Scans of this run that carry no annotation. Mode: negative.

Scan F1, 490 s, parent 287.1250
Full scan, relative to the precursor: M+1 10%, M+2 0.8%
          mz    INTENSITY
     116.071           33
     126.019            2
     128.107            6
     155.119            6
     172.097            6
     199.109           35
     199.144            4
     225.088            9
     243.100            6
     243.135          100
     287.125           29

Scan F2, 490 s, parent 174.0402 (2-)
          mz    INTENSITY
      86.024            2
      87.008           36
     100.040           15
     102.055            2
     112.039          100
     117.074            2
     130.050           43
     130.106            5
     174.041           21

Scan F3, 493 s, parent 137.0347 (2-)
          mz    INTENSITY
      66.034            4
      93.045          100
     137.035           20

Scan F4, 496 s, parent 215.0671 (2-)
          mz    INTENSITY
      82.029           15
      84.044            2
      85.040            4
      98.024            2
     114.055           26
     128.034           13
     141.066           31
     153.066           24
     167.046            2
     171.077           51
     185.056          100
     215.067           48

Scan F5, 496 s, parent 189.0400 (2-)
          mz    INTENSITY
      68.997            3
      86.000            2
      99.008           18
     113.995            2
     129.019          100
     129.055            7
     145.061            4
     174.017           28
     189.040           47

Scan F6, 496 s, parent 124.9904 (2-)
          mz    INTENSITY
      79.956           55
      94.980           30
     106.980            8
     122.975            1
     124.991          100

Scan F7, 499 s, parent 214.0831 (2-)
          mz    INTENSITY
      58.029            2
      83.024            2
      84.008            3
      97.040            4
      99.019            3
     113.035           34
     125.035           27
     184.072          100
     196.073            9
     214.083            2

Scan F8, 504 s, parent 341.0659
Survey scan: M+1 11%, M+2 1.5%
          mz    INTENSITY
      79.956           18
      94.980           10
     106.980            3
     124.991          100

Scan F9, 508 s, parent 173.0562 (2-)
          mz    INTENSITY
      81.992            4
      83.024            5
      84.008            7
      85.039            6
      99.019           21
     111.019            9
     113.035          100
     143.045           29
     173.056            2

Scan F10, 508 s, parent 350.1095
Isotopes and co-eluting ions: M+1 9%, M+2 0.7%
          mz    INTENSITY
      87.008          100
      98.060            6
     100.039            3
     170.046           22
     350.109           11

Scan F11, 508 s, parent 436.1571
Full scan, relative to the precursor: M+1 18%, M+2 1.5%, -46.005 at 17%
          mz    INTENSITY
      82.029            8
     128.034            4
     141.066            4
     153.067            4
     171.076            2
     185.057           19
     215.067          100
     215.101            6

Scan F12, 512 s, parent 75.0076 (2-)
          mz    INTENSITY
      59.966            3
      72.992            5
      73.028            3
      75.008          100
      77.054            1
      80.383            1
      88.184            1
      88.233            1
      93.000            3

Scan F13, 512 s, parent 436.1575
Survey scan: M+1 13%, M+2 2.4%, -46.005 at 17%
          mz    INTENSITY
      82.029            7
      85.039            3
     128.034            4
     141.066            5
     153.066            5
     171.040            5
     185.056           19
     215.067          100
     215.102            9

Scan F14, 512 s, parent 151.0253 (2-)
          mz    INTENSITY
      65.998            1
     108.019           24
     126.030            2
     133.015            1
     151.026          100

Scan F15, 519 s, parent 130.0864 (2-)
          mz    INTENSITY
      54.127            1
      57.881            1
      64.415            1
      68.512            1
      70.698            1
      71.280            1
      74.426            1
      77.699            1
      77.710            1
      77.749            1
      81.200            1
      84.929            1
      86.365            1
      88.891            1
      88.922            1
     107.881            1
     130.087          100
     133.453            1

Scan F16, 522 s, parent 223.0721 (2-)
          mz    INTENSITY
      72.008           12
      74.024           45
     104.035           26
     116.050           53
     131.045           16
     157.024           14
     171.066           18
     177.066           20
     179.556           12
     183.092           38
     186.072           13
     191.067           15
     193.062          100
     193.563           14
     208.067           90
     211.087           18
     223.072           51
     268.109           12

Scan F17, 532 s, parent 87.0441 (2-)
          mz    INTENSITY
      54.381            3
      63.018            4
      68.159            4
      70.890            5
      74.109            4
      74.139            5
      77.345            4
      77.943            6
      80.900            5
      84.628            6
      87.044          100
      97.403            4

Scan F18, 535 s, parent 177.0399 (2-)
          mz    INTENSITY
      58.938            1
      59.013           15
      71.013            5
      72.992            4
      73.028            3
      77.538            1
      85.029            5
      87.008           48
      89.023            3
     107.881            1
     115.039            4
     133.414            1
     155.621            1
     177.040          100

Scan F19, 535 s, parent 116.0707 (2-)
          mz    INTENSITY
      72.044            2
      73.781            1
      73.844            1
      76.911            1
      76.924            1
      76.953            1
      77.112            2
      80.409            2
      84.182            1
      84.187            1
      88.153            1
      92.400            2
      92.511            1
      96.960            1
      98.024            5
     107.141            1
     116.071          100
     133.568            2

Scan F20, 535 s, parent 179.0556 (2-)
          mz    INTENSITY
      59.013            4
      69.033            1
      72.992            4
      73.029            5
      75.008           53
      87.007            4
     135.043            3
     161.045           15
     164.550            1
     179.056          100

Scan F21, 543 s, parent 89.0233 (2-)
          mz    INTENSITY
      59.013            7
      64.418            1
      71.013            2
      71.226            1
      71.345            1
      74.314            1
      74.370            1
      74.399            1
      77.550            2
      77.639            1
      77.685            1
      77.767            1
      81.127            2
      87.007            1
      89.023          100
      93.053            1
      96.225            1
     107.880            1

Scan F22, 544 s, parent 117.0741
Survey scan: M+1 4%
          mz    INTENSITY
      58.934            2
      77.941            2
      84.894            2
      85.022            2
      88.890            2
     108.114            2
     113.892            2
     117.074          100

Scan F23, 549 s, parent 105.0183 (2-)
          mz    INTENSITY
      58.065            1
      59.013           10
      70.783            2
      72.992           37
      75.008           28
      76.955            2
      77.004            2
      80.475            2
      80.537            2
      84.120            2
      84.242            2
      84.286            2
      86.369            2
      88.186            2
      96.227            2
     105.018          100
     107.231            1
     121.790            2

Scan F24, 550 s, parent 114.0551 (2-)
          mz    INTENSITY
      54.129            2
      58.938            2
      70.701            2
      76.922            2
      77.020            2
      77.946            2
      80.372            2
      84.065            1
      84.071            2
      84.095            2
      84.101            2
      84.191            2
      88.141            2
     101.745            2
     101.752            1
     101.881            2
     107.884            2
     114.055          100

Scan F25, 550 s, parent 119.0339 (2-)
          mz    INTENSITY
      54.128            4
      59.013          100
      70.699            5
      73.028           14
      74.281            5
      77.544            7
      77.943            5
      81.027            6
      84.746            6
      84.751            7
      84.810            4
      84.963            5
      88.732            5
     107.883            7
     119.033           23
     133.207            5
     133.217            6
     138.568            6

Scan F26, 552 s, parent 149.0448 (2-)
          mz    INTENSITY
      59.013           45
      69.033            2
      70.695            3
      71.013            3
      74.515            3
      77.767            3
      77.789            4
      77.800            2
      77.819            4
      77.941            2
      85.020            3
      85.028           10
      96.722            2
     112.315            3
     131.034           40
     133.493            3
     149.045          100
     155.707            3

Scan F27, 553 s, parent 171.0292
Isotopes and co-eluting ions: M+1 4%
          mz    INTENSITY
      65.038            4
      69.033            4
      71.012            4
      81.034           10
     108.021           13
     109.029           63
     114.055           18
     127.039          100
     127.050           15
     171.028           29

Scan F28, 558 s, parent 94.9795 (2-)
          mz    INTENSITY
      76.969          100
      94.980           39

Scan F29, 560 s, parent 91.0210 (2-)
          mz    INTENSITY
      59.013            2
      59.966           11
      74.990          100
      75.961            5
      91.021           19
      93.000           69

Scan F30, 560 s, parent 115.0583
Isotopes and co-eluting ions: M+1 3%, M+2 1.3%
          mz    INTENSITY
      54.973            1
      58.938            1
      67.037            1
      77.946            1
      84.068            1
      84.091            1
      84.119            1
      88.039            1
      96.872            1
      96.922            1
     101.928            1
     107.884            1
     115.059          100

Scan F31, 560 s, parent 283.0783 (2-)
          mz    INTENSITY
      61.987          100

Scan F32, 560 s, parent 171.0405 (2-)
          mz    INTENSITY
      65.038            4
      69.033            3
      71.012            4
      81.034            9
      82.029            4
      96.045            2
      96.959           11
      97.040            2
     108.021           10
     109.029           63
     114.055           17
     127.039          100
     127.050           64
     127.087            3
     171.041           30

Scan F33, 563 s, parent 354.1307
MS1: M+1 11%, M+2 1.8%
          mz    INTENSITY
      82.029            9
      84.044            4
     109.076            3
     110.024            2
     114.055           15
     124.040            2
     128.034           97
     195.077            3
     239.068          100
     354.131           75

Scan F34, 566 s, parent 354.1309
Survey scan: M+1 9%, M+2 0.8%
          mz    INTENSITY
      82.029            9
      84.044            6
     109.076            3
     110.024            3
     114.055           16
     124.040            3
     128.035           99
     195.077            3
     239.068          100
     354.131           79

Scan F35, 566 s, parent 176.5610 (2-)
          mz    INTENSITY
      59.013            5
      71.013            5
      72.992            4
      73.028            2
      82.029           17
      84.044            8
      85.029           10
      87.008           94
     114.055          100
     115.058            5
     128.034           79
     129.019           16
     129.037            2
     153.066            5
     159.029            6
     237.112            8
     250.120            8

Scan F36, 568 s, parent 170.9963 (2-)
          mz    INTENSITY
      59.013            4
      79.956            2
      82.029            2
      91.039            1
      96.044            2
      96.959           49
      99.055            4
     108.020            2
     109.029            8
     109.040            2
     114.055           11
     127.039           13
     127.050           25
     143.046            5
     153.030            1
     170.996          100

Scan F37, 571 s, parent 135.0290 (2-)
          mz    INTENSITY
      59.013            8
      71.013            6
      72.992           10
      75.008          100
      77.950            2
     117.019           10
     135.029           78

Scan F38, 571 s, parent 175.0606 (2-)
          mz    INTENSITY
      59.013            1
      74.023            3
      85.065           27
     101.071            3
     113.060           25
     113.071            3
     115.039           64
     131.045            4
     131.070            7
     145.061           18
     157.050           12
     175.060          100

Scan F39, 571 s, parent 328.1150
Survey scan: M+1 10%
          mz    INTENSITY
      71.013            5
      88.039            9
      96.008           12
      98.024            3
     115.003           19
     115.086            4
     132.029           19
     151.086            2
     152.071            2
     153.066            1
     168.030           23
     169.097            3
     179.082            3
     212.104           28
     213.088           15
     284.127            5
     300.322            2
     328.116          100

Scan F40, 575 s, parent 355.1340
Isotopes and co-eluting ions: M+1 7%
          mz    INTENSITY
      82.029            9
      83.032            2
      84.044            5
     110.024            2
     114.055           13
     115.058            6
     128.034           91
     129.038           39
     184.015            2
     239.068           43
     240.071           90
     355.134          100

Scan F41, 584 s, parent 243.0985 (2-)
          mz    INTENSITY
      96.008            7
      97.011            4
     100.039            2
     114.055          100
     127.050            3
     128.035           33
     145.061           11
     146.065           10
     181.097            4
     192.082            3
     199.109            8
     207.087            3
     225.089           11
     243.100           18

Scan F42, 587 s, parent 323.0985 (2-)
          mz    INTENSITY
      59.013           97
      64.952           28
      71.013           82
      74.006           12
      85.028           12
      89.023           87
     101.023           65
     113.023           38
     116.017           46
     119.034           52
     125.024           25
     128.034          100
     143.034           17
     161.045           15
     162.022           89
     179.056           37
     193.995           56
     323.098           57

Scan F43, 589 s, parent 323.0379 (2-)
          mz    INTENSITY
      59.013          100
      64.951           23
      71.013           80
      74.006           12
      85.028           13
      89.023           85
     101.023           66
     113.024           34
     116.017           31
     119.034           50
     125.024           27
     128.035           72
     143.034           18
     161.045           16
     162.023           66
     179.056           36
     193.995           42
     323.037           44

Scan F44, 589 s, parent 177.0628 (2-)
          mz    INTENSITY
      71.013            4
      72.992            4
      77.567            4
      82.029           23
      83.032            5
      84.044            5
      85.028            5
      87.008           34
     107.873            4
     114.055          100
     115.058           42
     128.034           81
     129.038           34
     130.038            4
     159.030            4
     177.065            5
     238.115            5
     251.122            5

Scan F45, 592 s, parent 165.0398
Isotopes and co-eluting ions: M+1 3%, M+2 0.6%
          mz    INTENSITY
      59.013            7
      71.013            2
      72.992            3
      75.008           46
      87.008            2
     101.023            2
     121.028            2
     129.018            5
     147.029           14
     149.009            5
     165.040          100

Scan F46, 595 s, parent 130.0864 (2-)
          mz    INTENSITY
      54.128            2
      74.556            2
      74.671            2
      77.820            2
      77.831            4
      77.836            2
      77.907            2
      77.946            2
      81.331            2
      81.429            2
      85.067            2
      86.365            2
      89.068            2
      93.357            2
      93.363            2
     130.087          100
     133.619            2
     133.631            2

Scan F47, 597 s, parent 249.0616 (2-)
          mz    INTENSITY
      59.013            2
      67.018            3
      85.028            4
      87.008           15
     111.008          100
     113.034            2
     173.009           11
     187.061            5
     249.062           19

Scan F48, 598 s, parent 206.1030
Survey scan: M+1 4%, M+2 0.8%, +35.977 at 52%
          mz    INTENSITY
      60.992          100
      85.028            8
     114.055            5
     144.102            9

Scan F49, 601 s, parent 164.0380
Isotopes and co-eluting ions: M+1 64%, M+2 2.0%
          mz    INTENSITY
      60.974           12
      63.961           48
      72.008           14
      76.969           46
      79.956           62
      80.964            4
      81.033            2
      81.105            3
      84.886            3
      84.921            3
     100.039           81
     107.885            2
     108.057            3
     108.844            2
     147.044           15
     149.014           11
     159.075            2
     164.038          100

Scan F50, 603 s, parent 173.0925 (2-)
          mz    INTENSITY
      58.029            8
     113.071            2
     114.055            2
     127.087            2
     129.102            5
     131.082           44
     173.093          100

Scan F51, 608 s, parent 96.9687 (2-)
          mz    INTENSITY
      54.951            5
      55.854            5
      60.992           58
      62.464            5
      65.924            6
      70.703            6
      71.381            8
      76.969           29
      77.752            8
      77.948            8
      78.966          100
     108.772            6

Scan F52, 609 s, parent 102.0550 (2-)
          mz    INTENSITY
      70.700            1
      73.181            1
      74.942            1
      77.767            1
      77.786            1
      77.790            1
      77.810            1
      85.223            1
      86.369            1
      96.230            1
     102.055          100
     110.440            1
     111.586            1

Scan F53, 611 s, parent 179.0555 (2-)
          mz    INTENSITY
      57.033            2
      59.013           17
      71.013            8
      72.992            2
      73.028            1
      75.008            8
      81.034            2
      83.013            2
      85.028           13
      89.023           10
      97.029            5
     131.034           11
     161.045           43
     179.056          100

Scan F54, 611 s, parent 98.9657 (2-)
          mz    INTENSITY
      54.129           20
      58.939           18
      60.992          100
      71.269           19
      74.336           22
      74.426           20
      77.601           21
      77.606           19
      77.660           24
      77.697           19
      77.722           23
      77.946           27
      84.817           25
      84.823           25
      86.367           27
      93.082           23
      93.088           19
      96.231           20

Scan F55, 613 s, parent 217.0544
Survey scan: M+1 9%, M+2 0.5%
          mz    INTENSITY
      85.047            2
      86.024           50
      87.007            6
      87.027           26
     111.063            4
     128.070            5
     129.074           11
     155.053            9
     155.069            2
     172.061           13
     173.065          100
     199.042            7
     217.054           38

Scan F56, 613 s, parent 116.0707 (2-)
          mz    INTENSITY
      64.417            2
      70.699            2
      70.705            2
      70.746            3
      76.991            2
      76.996            2
      80.450            3
      80.486            2
      80.514            3
      84.147            3
      84.153            2
      84.256            2
      88.105            2
      92.350            3
      92.370            3
     107.882            4
     116.071          100
     133.627            3

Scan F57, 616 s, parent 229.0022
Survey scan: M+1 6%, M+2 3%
          mz    INTENSITY
      71.013            3
      79.956            3
      80.964            3
      96.959          100
     114.055           12
     229.003           80

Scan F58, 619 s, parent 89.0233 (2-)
          mz    INTENSITY
      59.013            3
      63.484            1
      71.013            2
      71.432            1
      71.465            1
      74.590            1
      77.735            1
      77.775            2
      77.780            2
      77.944            1
      86.367            2
      87.007            1
      89.023          100

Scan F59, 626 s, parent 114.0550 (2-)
          mz    INTENSITY
      66.034            1
      71.321            1
      71.358            1
      74.325            1
      74.358            1
      77.534            1
      77.624            1
      77.628            1
      77.641            1
      77.647            1
      77.660            1
      77.946            1
      84.847            1
      84.861            1
      93.145            1
      97.660            1
     114.055          100
     133.490            1

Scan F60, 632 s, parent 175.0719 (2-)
          mz    INTENSITY
      74.024           34
      83.024            7
      85.028            2
      85.040           10
      87.055           17
     107.878            3
     113.034            7
     131.045          100
     155.646            2
     175.073           19

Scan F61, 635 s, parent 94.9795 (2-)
          mz    INTENSITY
      76.969          100
      94.980           39

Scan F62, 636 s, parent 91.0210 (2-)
          mz    INTENSITY
      59.013            2
      59.966           10
      74.990          100
      75.961            4
      91.021           17
      93.000           70

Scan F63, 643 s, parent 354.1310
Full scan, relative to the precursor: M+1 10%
          mz    INTENSITY
      82.029            7
      84.045            3
     102.055           15
     114.055            5
     127.050            3
     128.035          100
     146.045           16
     179.046            5
     181.097            3
     199.108            4
     207.078            3
     225.088           15
     239.068            8
     239.123            3
     310.141            5
     336.123            3
     354.132           94

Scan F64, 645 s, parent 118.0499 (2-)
          mz    INTENSITY
      71.284            2
      72.008           57
      74.024          100
      77.293            2
     107.874            2
     118.050           32
     133.465            3

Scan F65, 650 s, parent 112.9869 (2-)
          mz    INTENSITY
      58.937            3
      68.995          100
      77.164            2
      77.944            3
      80.596            2
      84.188            3
      84.278            2
      84.992            3
      85.028           14
      88.146            2
      88.158            2
      88.178            2
      92.388            2
      92.403            2
     107.150            2
     107.880            3
     112.986           14

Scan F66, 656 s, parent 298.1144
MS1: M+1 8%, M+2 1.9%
          mz    INTENSITY
      72.008            6
      74.024           12
     118.050          100

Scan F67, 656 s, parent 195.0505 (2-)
          mz    INTENSITY
      59.013            7
      71.012            4
      72.992            2
      75.008           41
      77.023            1
      80.428            1
      84.176            1
      85.028            1
      87.008            5
      89.023            1
      96.943            1
      99.008            7
     107.891            1
     129.019           32
     133.610            1
     159.028            4
     177.040            6
     195.051          100

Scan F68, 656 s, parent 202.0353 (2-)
          mz    INTENSITY
      71.013            4
      73.039            3
      86.024           75
     112.039            6
     114.055           14
     115.002            5
     127.050            2
     140.032            6
     140.081            6
     145.060            2
     155.418            2
     158.045          100
     184.071            8
     202.035           29

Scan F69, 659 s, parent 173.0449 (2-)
          mz    INTENSITY
      59.013           21
      71.013           10
      72.992            9
      73.028           47
      83.049           15
      85.028            8
      93.034          100
      99.008           16
      99.044           16
     101.023           21
     111.007            7
     111.044           57
     129.018            7
     129.055           34
     137.024           42
     143.034            7
     155.034           26
     173.045           68

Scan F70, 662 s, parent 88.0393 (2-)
          mz    INTENSITY
      58.938            1
      63.156            1
      64.419            1
      71.013            1
      73.929            1
      73.954            1
      77.177            1
      77.204            1
      77.945            1
      80.674            1
      80.767            1
      80.773            1
      84.382            2
      84.454            1
      84.584            1
      88.039          100
      92.610            1
     102.096            1

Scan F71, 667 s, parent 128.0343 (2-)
          mz    INTENSITY
      71.581            7
      71.637            7
      74.661            8
      74.716            8
      77.786            7
      77.814            8
      77.875            7
      77.922           10
      77.938           13
      77.943            8
      82.028           27
     107.873            8
     128.035           94
     133.539            8
     153.066          100
     155.767           10
     184.023           10
     220.754            8

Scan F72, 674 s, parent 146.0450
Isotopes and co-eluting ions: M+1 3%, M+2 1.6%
          mz    INTENSITY
      85.028          100
     102.055           12
     146.045           19

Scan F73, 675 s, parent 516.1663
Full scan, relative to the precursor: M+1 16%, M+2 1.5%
          mz    INTENSITY
      58.940            2
      82.028            7
      84.044            2
      84.920            2
     107.885            2
     128.034           28
     129.038            7
     213.087            2
     239.067           26
     240.071           23
     257.078          100
     258.081           96

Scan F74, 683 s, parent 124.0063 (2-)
          mz    INTENSITY
      79.956           78
     106.980            2
     124.007          100

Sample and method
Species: Homo sapiens
Acquired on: Thermo Q Exactive HF hybrid Orbitrap
This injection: clinical group: peanut allergic; material: feces; time: infancy; allergic infant: Allergic infant; chromatography: HILIC; SeQuant ZIC-pHILIC (150 x 2.1 mm,5um)
Project: Stool global metabolite levels in peanut allergy (Part 2)
